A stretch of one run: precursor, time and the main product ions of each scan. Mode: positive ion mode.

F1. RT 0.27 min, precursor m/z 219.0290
strong (>30%): 129.0032 147.0142 219.0324
medium (5-30%): 119.0197 143.0192 148.0157 159.0141 161.0304 165.0260 173.0311 177.0273 178.0289
weak (<5%): 90.9751 130.0054 131.0186 189.0295 195.0283 201.0238

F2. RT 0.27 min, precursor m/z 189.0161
strong (>30%): 189.0159
medium (5-30%): 100.0772 124.0369 130.0336 143.9910 144.0331 147.0108 148.0065 160.0478 168.0084 171.1438 178.0567
weak (<5%): 114.0620 130.0525 143.0389 146.0552 162.0273 171.0811

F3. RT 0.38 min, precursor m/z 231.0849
strong (>30%): 231.0851
medium (5-30%): 85.0286 114.0638 128.0716 134.9729 143.1172 144.0642 150.0541 159.0731 162.0246 165.0053 196.0587 200.0684 208.9700 212.0898 214.0996 224.0712 225.0862

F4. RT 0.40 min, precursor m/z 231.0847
strong (>30%): 231.0873
medium (5-30%): 114.0649 128.0747 162.9675 176.0334 184.0943 186.0851 186.1190 189.0621 195.0761 204.0312 213.0403 214.0941 218.1108 218.2141
weak (<5%): 118.9623 190.9607 205.0972

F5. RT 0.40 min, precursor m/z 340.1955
strong (>30%): 132.1018
medium (5-30%): 86.0954 118.0854 133.1036 147.0630 177.0563 209.0960 338.1736
weak (<5%): 87.1010 138.0286 163.0511 189.0961 225.1273 248.0689 253.1220 292.1010 324.1355

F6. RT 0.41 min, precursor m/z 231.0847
strong (>30%): 231.0863
medium (5-30%): 86.0964 114.0659 130.0854 131.9729 140.0675 149.0567 152.0708 158.0293 182.0306 185.0408 186.1157 188.1768 190.9603 195.1120 196.1009 209.0153 214.0685

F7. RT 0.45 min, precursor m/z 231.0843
strong (>30%): 231.0845
medium (5-30%): 114.0646 116.0711 127.0918 140.9851 143.1220 143.9556 153.0602 154.1192 162.9682 168.1047 169.0552 173.0951 179.0092 179.9816 195.0707 196.0676 205.0160

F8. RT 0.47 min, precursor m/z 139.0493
strong (>30%): 139.0510
medium (5-30%): 93.0708 110.0038 116.9851 121.0435 121.0632 124.0312 128.0217

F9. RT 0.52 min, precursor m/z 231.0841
strong (>30%): 231.0851
medium (5-30%): 95.0394 114.0671 123.0484 141.0932 152.0610 166.0981 186.1315 203.1140 207.0499 209.0092 212.1715 213.0995 214.0674 215.0984 219.0294 222.1098 229.0948

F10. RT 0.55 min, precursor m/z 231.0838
strong (>30%): 231.0856
medium (5-30%): 86.0964 101.0174 114.0678 114.0895 128.0738 143.0531 147.0113 153.1060 161.0245 167.0339 168.0699 173.0959 188.0943 188.1341 189.1212 214.0421 214.0721

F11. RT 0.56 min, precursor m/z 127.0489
strong (>30%): 84.9578 127.0510
medium (5-30%): 84.0475 86.9927 97.0283 98.9950 102.9683 111.0347 120.9805

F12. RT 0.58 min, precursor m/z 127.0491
strong (>30%): 84.9592 127.0496
medium (5-30%): 84.0430 102.9703 104.0168 105.0739 109.0276 110.0088 120.9813

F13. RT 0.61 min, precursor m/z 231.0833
strong (>30%): 231.0850
medium (5-30%): 84.0824 109.0542 114.0650 118.0817 124.0745 126.0614 126.0932 132.1056 152.0739 153.1019 163.9763 183.9839 184.0374 190.0129 190.9983 208.1191 209.1096

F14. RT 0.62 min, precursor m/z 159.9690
strong (>30%): 83.0518 96.0755 97.9651 98.9761 112.9909 116.0608 124.9469 129.1007 133.8974 139.0706 141.9624 142.0874 143.1178 145.0518 149.0437 159.9679
medium (5-30%): 114.9622 153.9562

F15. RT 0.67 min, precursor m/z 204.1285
strong (>30%): 158.1204 204.1281
medium (5-30%): 82.0659 86.0972 104.0525 116.9862 121.9643 125.0166 144.1007 173.1373 177.0213 177.0627 182.0806 184.9545 185.0784 187.0440 188.0368 193.0392

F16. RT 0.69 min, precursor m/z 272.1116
strong (>30%): 272.1102
medium (5-30%): 115.0552 127.0378 135.0148 135.0409 136.0498 150.1087 164.0821 166.0860 175.0476 175.0912 191.1092 193.1090 220.0503 229.1047 246.0532 253.0955 253.1465

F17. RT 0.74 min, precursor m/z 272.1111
strong (>30%): 272.1136
medium (5-30%): 120.0449 127.0469 136.0750 142.9289 145.0786 181.1222 185.1075 206.0832 228.1533 233.0071 237.2178 239.1377 241.9479 253.0672 256.9218 261.0457 264.1035

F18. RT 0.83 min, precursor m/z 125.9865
strong (>30%): 84.9598
medium (5-30%): 83.0843 85.9537 100.0265 102.9723 120.0810 120.9753

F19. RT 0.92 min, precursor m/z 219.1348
strong (>30%): 219.1362
medium (5-30%): 84.9568 90.0531 102.0524 115.0712 126.0911 127.1106 132.1038 134.9955 173.1301 174.0908 184.0425 200.0878 202.0531 202.0950 202.1404 207.0920 215.0210

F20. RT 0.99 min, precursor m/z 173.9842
strong (>30%): 79.0522 86.0962 109.0666 130.0903 132.9705 133.1046 133.9780 135.0214 137.0563 143.0697 149.0276 150.9654 151.0091 156.1341 157.9580 161.0236 168.9802 173.9872

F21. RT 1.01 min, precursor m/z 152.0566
strong (>30%): 152.0582
medium (5-30%): 90.0614 110.0082 124.9738 130.0165 131.0470 134.9865 135.0287 149.0285
weak (<5%): 130.9621

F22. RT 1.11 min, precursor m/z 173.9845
strong (>30%): 86.0565 129.1055 135.0948 138.0799 142.9499 143.0127 146.0257 150.0923 150.9612 155.9784 173.9871
medium (5-30%): 152.0745 155.0669

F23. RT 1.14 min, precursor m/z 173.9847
strong (>30%): 126.1588 171.0331 173.9868
medium (5-30%): 97.0317 100.9908 107.0139 107.9471 127.0763 131.9923 132.9619 133.9741 150.0136 155.0724 162.0120 164.0199 165.0033 165.1135 168.9682

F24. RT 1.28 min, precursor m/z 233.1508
strong (>30%): 233.1496
medium (5-30%): 81.0699 83.0509 84.0781 85.0407 128.0727 132.0072 132.0979 145.0609 155.9784 158.0517 174.0944 188.0948 192.0374 198.0877 201.0452 207.1275 215.1508

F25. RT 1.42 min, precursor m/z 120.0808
strong (>30%): 120.0810
medium (5-30%): 95.0471

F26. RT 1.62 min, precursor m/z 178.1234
strong (>30%): 178.1242
medium (5-30%): 84.0800 98.0588 108.0522 112.0691 116.0713 119.0502 122.0563 124.0752 132.1031 133.0291 145.1165 147.0776 150.0620 155.1054 156.1302 168.1056 173.0888

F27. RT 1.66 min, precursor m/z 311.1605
strong (>30%): 311.1616
medium (5-30%): 84.0803 110.0674 114.0610 132.0763 136.0793 140.0702 181.1014 204.1131 240.1431 241.1506 253.1549 269.1514 270.1496 295.0887 309.1855
weak (<5%): 160.0788 265.2622

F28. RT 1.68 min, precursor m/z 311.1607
strong (>30%): 311.1582
medium (5-30%): 86.0965 88.0390 116.0711 130.0398 130.1114 136.0633 140.0708 148.1122 156.0760 166.0601 178.0811 179.1194 205.0961 233.0945 237.1190 294.1289 309.1451

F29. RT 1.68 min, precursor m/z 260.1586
strong (>30%): 86.0961 132.1028 171.1115 260.1547
medium (5-30%): 114.0958 116.0602 138.0555 147.0482 179.1115 189.0828 201.1064 203.0711 216.1228 241.1219 242.1547 243.1303 250.1275 253.7541

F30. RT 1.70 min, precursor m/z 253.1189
strong (>30%): 120.0791 166.0872 253.1201
medium (5-30%): 84.0789 114.0670 122.0232 130.0718 140.0348 148.1082 158.0861 164.1033 206.0877 227.1237 234.0868 235.1180 236.1047 237.1237 251.1444

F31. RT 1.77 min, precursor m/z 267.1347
strong (>30%): 120.0808 267.1310
medium (5-30%): 84.0797 86.0970 114.0207 137.0633 164.0762 165.1014 166.0883 187.1114 194.1065 202.1302 221.1104 222.0817 224.1237 250.1386 258.1314 265.1232

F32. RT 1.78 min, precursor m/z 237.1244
strong (>30%): 120.0795 166.0868 190.1222 220.1338 237.1252
medium (5-30%): 84.0784 121.0641 132.0901 149.0602 169.0893 172.1128 175.1263 177.0500 190.0699 192.0878 210.1667 219.0843 222.0803

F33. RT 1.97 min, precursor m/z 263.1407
strong (>30%): 263.1390
medium (5-30%): 86.0633 86.0775 86.0918 114.0654 116.0729 128.0703 130.0612 150.0560 182.0966 188.0735 200.0738 208.1074 216.0846 244.0282 246.0848 252.0744 254.1329

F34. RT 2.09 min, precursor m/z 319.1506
strong (>30%): 201.1223 277.1318 319.1476
medium (5-30%): 86.0950 130.0676 132.0757 173.1244 185.1645 198.1258 213.0810 229.7847 235.1019 259.1212 300.0995 300.1520 302.1266 303.1297 317.1840

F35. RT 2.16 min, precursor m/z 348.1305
strong (>30%): 330.1193 331.1261 348.1286
medium (5-30%): 86.0947 114.0672 132.0435 156.0822 164.0723 173.1314 177.0614 187.1329 221.0902 244.1086 301.1226 311.0992 329.1118 332.1263 346.1387

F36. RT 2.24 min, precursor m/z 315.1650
strong (>30%): 114.0665 313.1526 315.1652
medium (5-30%): 86.0963 116.0667 159.1111 166.0608 185.1665 187.1105 208.1010 236.0963 237.0892 253.1169 263.1033 269.1628 278.1031 298.1178 313.1035

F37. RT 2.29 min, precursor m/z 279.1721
strong (>30%): 123.0470 191.0693
medium (5-30%): 86.0949 112.1129 129.1015 165.0509 166.1121 191.0218 203.2285 207.0932 212.0143 231.0032 239.0177 258.0388 260.0894 261.1759 262.0721 279.1686

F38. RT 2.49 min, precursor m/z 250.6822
strong (>30%): 86.0956 249.1105
medium (5-30%): 81.0442 132.1012 136.0789 145.0642 153.1268 183.1456 185.1316 211.1118 219.0682 227.1003 228.1410 229.1220 231.1722 235.1751 237.0875 249.1789

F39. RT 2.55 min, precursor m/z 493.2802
strong (>30%): 493.2806
medium (5-30%): 86.0963 120.0601 186.1113 215.1391 229.1993 251.0702 263.1227 265.0888 266.0997 267.1160 323.1443 452.2503 464.2556 476.2561 490.1799 490.2196 491.2798

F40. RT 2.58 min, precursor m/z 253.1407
strong (>30%): 253.1422
medium (5-30%): 84.0795 120.0810 134.0972 149.0655 153.0896 209.0820 211.0939 224.0269 231.0591 235.0610
weak (<5%): 79.0253 133.0981 138.0375 166.0915 196.0987 211.0368 213.0541

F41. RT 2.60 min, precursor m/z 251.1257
strong (>30%): 251.1251
medium (5-30%): 86.0959 168.0620
weak (<5%): 112.0906 120.0793 129.1030 135.1187 137.1031 139.0507 146.0634 151.0903 189.0889 195.1386 199.0221 222.1157 224.1095 241.1686 246.1112

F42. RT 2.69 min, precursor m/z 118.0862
strong (>30%): 118.0866
medium (5-30%): 113.9612

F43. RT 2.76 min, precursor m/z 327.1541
strong (>30%): 222.1129 250.1075 267.1353 274.1034 292.1207 327.1566
medium (5-30%): 150.1264 160.0389 164.0714 177.0508 182.0783 197.1334 249.1224 251.1098 264.1290 265.1482 310.1224 325.1651

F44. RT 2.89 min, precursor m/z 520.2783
strong (>30%): 206.1163 520.2752
medium (5-30%): 86.0972 189.1225 217.0842 220.1435 223.1392 230.1171 231.1060 239.1517 263.1370 277.1931 278.1936 386.2026 425.2406 426.2485 486.2036 518.2758

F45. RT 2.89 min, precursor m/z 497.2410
strong (>30%): 136.0740 263.1385 494.2553 495.2876 497.2411
medium (5-30%): 113.9991 159.0952 163.0408 182.0786 187.0912 201.1207 207.1130 314.1969 323.0849 494.1504 494.1927 494.7505 495.2252

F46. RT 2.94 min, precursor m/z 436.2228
strong (>30%): 436.2266
medium (5-30%): 86.0954 110.0713 126.0611 126.1022 143.1176 148.0500 202.0851 204.1013 207.0668 216.0807 223.1094 245.0912 272.0650 420.2060 434.1026 434.1996 434.2497

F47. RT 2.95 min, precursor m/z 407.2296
strong (>30%): 120.0799 159.0889 246.1220 274.1167 301.1523 405.2074
medium (5-30%): 84.0776 86.0938 115.0490 132.0782 143.1156 158.0859 170.0607 189.1207 219.1100 247.1130 275.1204 276.1210

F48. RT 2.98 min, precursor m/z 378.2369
strong (>30%): 86.0967 120.0818 185.1673 197.1006 213.1607 376.2265 378.2331
medium (5-30%): 139.1081 153.1204 159.1158 187.0877 187.1462 291.1696 291.1938 350.1712 368.1641 376.1509 376.1967

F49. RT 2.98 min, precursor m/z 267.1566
strong (>30%): 267.1604
medium (5-30%): 84.0712 87.0423 126.0967 129.0529 147.1226 151.1118 153.0593 157.0880 162.0755 181.0894 183.0984 189.1352 191.0220 201.1322 223.1142 246.1150 251.1268

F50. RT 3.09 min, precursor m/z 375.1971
strong (>30%): 120.0822 185.1636 213.1615 375.1932
medium (5-30%): 132.0819 159.0783 166.0857 172.1146 181.0819 181.1036 215.1309 228.1512 229.1585 244.1061 245.1242 291.1736 373.2101 373.2748

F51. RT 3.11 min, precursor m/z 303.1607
strong (>30%): 133.0640 267.1379
medium (5-30%): 107.0471 119.0503 124.0746 134.0676 146.0304 147.0778 173.0945 180.0993 181.1004 191.1063 239.1077 240.1108 257.1630 273.1480 283.1284 285.1552

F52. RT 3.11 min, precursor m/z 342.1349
strong (>30%): 342.1349
medium (5-30%): 120.0845 137.0620 163.0690 175.0756 198.0872 229.1584 231.1038 278.1352 284.0870 299.1011 304.1869 311.1726 319.1487 321.1804 325.1040 325.2704 326.2065

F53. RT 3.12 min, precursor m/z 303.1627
strong (>30%): 84.0790 133.0640 147.0815 180.1003 239.1060 267.1392 301.1486
medium (5-30%): 107.0499 131.0503 134.0692 160.0855 163.1447 165.0891 166.0843 173.0944 191.1051 194.0821 285.1171

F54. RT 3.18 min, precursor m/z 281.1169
strong (>30%): 281.1196
medium (5-30%): 107.0485 124.0770 133.0660 135.0375 144.0906 145.0661 161.0586 187.0899 189.1129 220.0801 240.0998 244.2119 258.0653 263.1086 267.9240 272.1536 279.2065

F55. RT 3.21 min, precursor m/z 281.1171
strong (>30%): 281.1171
medium (5-30%): 86.0981 107.0482 117.9637 120.0784 155.0484 161.0576 170.1654 198.0477 235.1438 254.2170 261.0518 261.1727 263.1052 269.1317 272.1848 279.1053 279.1635

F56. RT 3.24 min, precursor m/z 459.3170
strong (>30%): 86.0948 233.1511 328.2242 459.3140
medium (5-30%): 102.0551 153.0733 187.1470 199.1770 207.0768 211.9456 227.1734 232.0718 291.1994 343.1756 381.1516 406.2050 424.1834 457.2377

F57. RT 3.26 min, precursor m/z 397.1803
strong (>30%): 234.1485
medium (5-30%): 148.0777 176.1089 192.1367 216.1379 235.1517 395.2383
weak (<5%): 191.1344 283.0576 395.2103

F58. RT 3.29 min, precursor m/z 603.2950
strong (>30%): 217.1368 603.2944
medium (5-30%): 110.0680 167.0714 213.1048 219.1292 247.0668 272.1676 301.0744 302.1506 317.8153 463.8788 465.9068 565.3275 583.2241 597.2690 600.2928 601.3054

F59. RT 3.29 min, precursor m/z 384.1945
strong (>30%): 84.0779 180.0983 182.0490 266.1065 303.1678 338.1832 372.1200 373.1223 382.1609 382.2398 384.1931
medium (5-30%): 132.0999 183.1152 212.0952 293.1748 331.1918 365.1994 379.1626

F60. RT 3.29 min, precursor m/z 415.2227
strong (>30%): 86.0967 120.0797 191.1187 220.1320 286.1514 294.1449 361.2150 413.1555 413.2095 413.2586
medium (5-30%): 233.1621 242.1137 249.1637 275.1793 294.1641 314.1687 360.9606 413.3069

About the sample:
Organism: Mus musculus
Mass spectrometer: maXis
Preparation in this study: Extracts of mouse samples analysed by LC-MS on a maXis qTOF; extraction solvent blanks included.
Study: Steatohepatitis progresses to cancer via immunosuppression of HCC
